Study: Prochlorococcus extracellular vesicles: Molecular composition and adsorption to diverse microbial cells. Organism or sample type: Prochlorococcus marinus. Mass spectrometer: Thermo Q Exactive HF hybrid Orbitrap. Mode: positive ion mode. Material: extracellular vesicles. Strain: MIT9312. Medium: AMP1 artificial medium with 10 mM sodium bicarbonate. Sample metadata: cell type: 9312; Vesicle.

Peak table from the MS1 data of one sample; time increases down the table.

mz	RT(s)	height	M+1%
341.878	1484	6.7e4	-
164.093	1484	5.8e4	-
153.114	1484	4.3e4	-
171.149	1485	2.5e5	-
166.098	1485	2.1e5	-
244.902	1485	1.9e5	-
217.946	1485	1.8e5	-
145.097	1485	1.3e5	-
139.098	1485	1.2e5	-
241.926	1485	1.1e5	-
306.871	1485	1.1e5	-
256.899	1485	1.0e5	-
233.924	1485	1.0e5	-
224.955	1485	9.4e4	-
110.060	1485	9.3e4	-
120.056	1485	8.4e4	-
116.071	1485	6.5e4	-
436.796	1485	6.2e4	-
266.223	1485	5.4e4	-
396.810	1485	5.1e4	-
169.109	1485	4.5e4	-
157.097	1485	4.3e4	-
137.984	1486	4.5e5	-
270.279	1486	2.2e5	-
338.342	1486	1.9e5	-
165.030	1486	1.5e5	-
124.004	1486	1.4e5	-
391.285	1486	9.7e4	-
84.045	1486	4.6e4	-
142.111	1487	1.6e5	-
127.050	1487	1.1e5	-
219.989	1487	1.1e5	-
100.040	1487	7.6e4	-
202.109	1487	7.5e4	-
196.017	1487	5.8e4	-
133.076	1487	4.7e4	-
113.082	1487	4.6e4	-
284.889	1488	2.1e5	-
136.062	1488	1.3e5	-
181.108	1488	7.5e4	-
156.138	1488	6.3e4	-
115.095	1488	6.2e4	-
219.944	1488	5.5e4	-
221.023	1489	1.2e5	-
225.952	1489	1.0e5	-
131.082	1489	1.0e5	-
258.977	1489	9.3e4	-
318.861	1489	8.9e4	-
183.078	1489	6.3e4	-
402.817	1489	5.6e4	-
123.092	1489	4.5e4	-
125.045	1489	4.4e4	-
537.167	1489	4.1e4	-
102.067	1490	3.2e5	-
95.061	1490	3.1e5	-
117.066	1490	2.3e5	-
101.035	1490	8.3e4	-
165.077	1490	6.7e4	-
193.063	1490	6.1e4	-
93.022	1490	5.2e4	-
129.102	1490	5.1e4	-
124.051	1490	4.7e4	-
189.114	1490	4.6e4	-
171.088	1490	3.9e4	-
340.843	1490	1.2e5	-
165.064	1490	1.0e5	-
202.973	1490	5.6e4	-
114.103	1490	4.6e4	-
217.951	1492	2.1e5	-
250.988	1492	1.0e5	-
420.822	1492	8.0e4	-
183.029	1492	7.5e4	-
91.051	1492	6.9e4	-
255.906	1492	5.9e4	-
213.099	1492	4.3e4	-
126.041	1492	4.2e4	-
100.113	1493	3.4e5	-
116.082	1493	2.0e5	-
179.126	1493	5.2e4	-
237.001	1493	4.8e4	-
376.858	1493	4.8e4	-
229.191	1493	4.3e4	-
216.086	1493	4.1e4	-
182.078	1493	5.4e5	-
125.071	1493	4.3e5	-
171.113	1493	4.0e5	9
136.087	1493	3.8e5	-
114.066	1493	3.0e5	-
221.017	1493	2.2e5	-
319.895	1493	1.3e5	-
181.048	1493	1.3e5	-
208.039	1493	1.3e5	-
130.061	1493	1.1e5	-
243.207	1493	9.8e4	-
380.836	1493	8.9e4	-
259.964	1493	8.6e4	-
184.075	1493	8.4e4	-
225.021	1493	7.8e4	-
182.092	1493	7.3e4	-
158.092	1493	7.2e4	-
